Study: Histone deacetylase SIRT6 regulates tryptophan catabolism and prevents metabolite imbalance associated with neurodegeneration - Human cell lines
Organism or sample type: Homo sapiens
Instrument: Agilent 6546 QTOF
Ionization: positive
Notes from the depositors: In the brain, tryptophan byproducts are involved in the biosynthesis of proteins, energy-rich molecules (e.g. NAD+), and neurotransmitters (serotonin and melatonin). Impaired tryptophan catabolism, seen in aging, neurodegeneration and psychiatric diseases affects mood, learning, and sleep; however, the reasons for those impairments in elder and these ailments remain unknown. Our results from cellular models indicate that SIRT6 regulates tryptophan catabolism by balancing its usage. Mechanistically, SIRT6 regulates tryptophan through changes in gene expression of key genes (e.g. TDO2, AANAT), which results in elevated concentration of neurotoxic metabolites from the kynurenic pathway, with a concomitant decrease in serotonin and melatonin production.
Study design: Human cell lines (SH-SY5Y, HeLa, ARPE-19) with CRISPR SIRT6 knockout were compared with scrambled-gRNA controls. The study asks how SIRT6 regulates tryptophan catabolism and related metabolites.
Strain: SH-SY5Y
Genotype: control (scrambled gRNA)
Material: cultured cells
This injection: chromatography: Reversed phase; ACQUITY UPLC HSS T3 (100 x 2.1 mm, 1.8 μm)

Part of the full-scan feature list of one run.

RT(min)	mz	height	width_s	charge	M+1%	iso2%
6.82	789.777	2.7e4	5	-	-	-
6.82	921.238	2.6e4	6	3	155	-
6.82	713.357	2.5e4	6	-	-	-
6.82	834.412	2.5e4	6	3	87	-
6.82	717.922	2.5e4	5	-	-	-
6.82	715.211	2.4e4	5	-	-	-
6.82	316.186	2.4e4	8	-	-	-
6.82	790.350	2.2e4	5	-	-	-
6.82	782.361	2.2e4	5	-	-	-
6.82	552.730	2.2e4	9	-	-	-
6.82	963.109	2.2e4	5	-	-	-
6.82	715.353	2.1e4	6	-	-	-
6.82	913.254	2.1e4	5	-	-	-
6.82	836.740	1.9e4	5	3	211	-
6.82	718.066	1.9e4	5	-	-	-
6.82	782.505	1.8e4	5	-	-	-
6.82	228.662	1.6e4	9	-	-	-
6.82	972.942	1.5e4	5	-	-	-
6.82	912.252	1.5e4	5	-	-	-
6.82	717.350	1.4e4	5	-	-	-
6.82	366.163	1.4e4	5	-	-	-
6.82	782.791	1.3e4	5	-	-	-
6.82	213.073	1.3e4	5	-	-	-
6.82	782.217	1.3e4	5	-	-	-
6.84	344.181	6.7e4	6	-	-	-
6.84	295.164	6.0e4	9	-	-	-
6.84	794.412	2.6e4	5	-	-	-
6.84	859.891	2.3e4	10	-	-	-
6.84	681.067	2.0e4	5	-	-	-
6.84	794.745	1.7e4	5	-	-	-
6.86	223.141	1.1e5	5	-	-	-
6.86	265.154	1.0e5	5	-	-	-
6.86	201.159	8.5e4	5	-	-	-
6.86	380.617	3.7e4	5	-	-	-
6.86	542.244	3.6e4	5	-	-	-
6.86	860.034	3.0e4	8	-	-	-
6.86	860.177	2.4e4	6	-	-	-
6.86	860.321	2.3e4	6	-	-	-
6.86	859.749	2.2e4	9	-	-	-
6.86	860.463	1.6e4	6	-	-	-
6.86	859.603	1.4e4	13	1	77	-
6.86	514.248	1.3e4	9	-	-	-
6.88	863.172	2.6e4	9	-	-	-
6.88	190.050	2.2e4	8	-	-	-
6.88	275.146	2.0e4	8	-	-	-
6.91	618.574	1.0e5	6	-	-	-
6.91	992.707	8.6e4	6	-	-	-
6.91	992.909	7.8e4	6	-	-	-
6.91	549.510	7.4e4	6	-	-	-
6.91	158.117	5.5e4	6	-	-	-
6.91	549.287	5.5e4	5	3	101	-
6.91	863.317	3.9e4	9	-	-	-
6.91	729.374	3.6e4	6	-	-	-
6.91	850.602	3.4e4	6	3	81	-
6.91	118.094	3.2e4	8	-	-	-
6.91	832.583	3.0e4	11	3	75	-
6.91	729.232	2.8e4	6	-	-	-
6.91	827.423	2.8e4	5	-	-	-
6.91	729.518	2.7e4	6	-	-	-
6.91	992.106	2.5e4	5	-	-	-
6.91	827.255	2.4e4	5	3	81	-
6.91	996.701	2.3e4	8	-	-	-
6.91	786.213	2.2e4	8	-	-	-
6.91	729.088	2.2e4	6	-	-	-
6.91	713.928	2.2e4	5	-	-	-
6.91	997.304	2.1e4	5	-	-	-
6.91	728.043	2.1e4	5	-	-	-
6.91	850.435	2.1e4	5	3	128	-
6.91	785.925	2.0e4	6	-	-	-
6.91	907.922	1.9e4	6	3	144	-
6.91	709.506	1.7e4	5	-	-	-
6.91	713.642	1.7e4	10	-	-	-
6.91	830.252	1.6e4	5	-	-	-
6.91	833.083	1.6e4	11	-	-	-
6.91	593.704	1.6e4	5	-	-	-
6.91	480.263	1.5e4	6	-	-	-
6.91	868.313	1.3e4	9	-	-	-
6.93	263.139	1.1e5	6	-	-	-
6.93	992.508	9.3e4	6	-	-	-
6.93	549.399	8.3e4	6	-	-	-
6.93	992.307	6.7e4	6	-	-	-
6.93	863.460	6.5e4	9	-	-	-
6.93	269.095	4.6e4	5	-	-	-
6.93	549.733	3.5e4	5	-	-	-
6.93	492.263	3.4e4	5	-	-	-
6.93	401.202	3.3e4	5	-	-	-
6.93	997.105	3.0e4	5	-	-	-
6.93	755.654	2.8e4	9	-	-	-
6.93	996.903	2.8e4	9	-	-	-
6.93	916.911	2.6e4	5	2	64	-
6.93	549.176	2.5e4	5	-	-	-
6.93	832.749	2.4e4	8	-	-	-
6.93	786.069	2.2e4	6	-	-	-
6.93	713.786	2.1e4	11	-	-	-
6.93	728.210	2.1e4	5	-	-	-
6.93	593.905	2.0e4	5	-	-	-
6.93	410.155	2.0e4	8	-	-	-
6.93	786.355	2.0e4	5	-	-	-
6.93	916.745	1.9e4	6	3	131	-
6.93	917.245	1.9e4	5	-	-	-
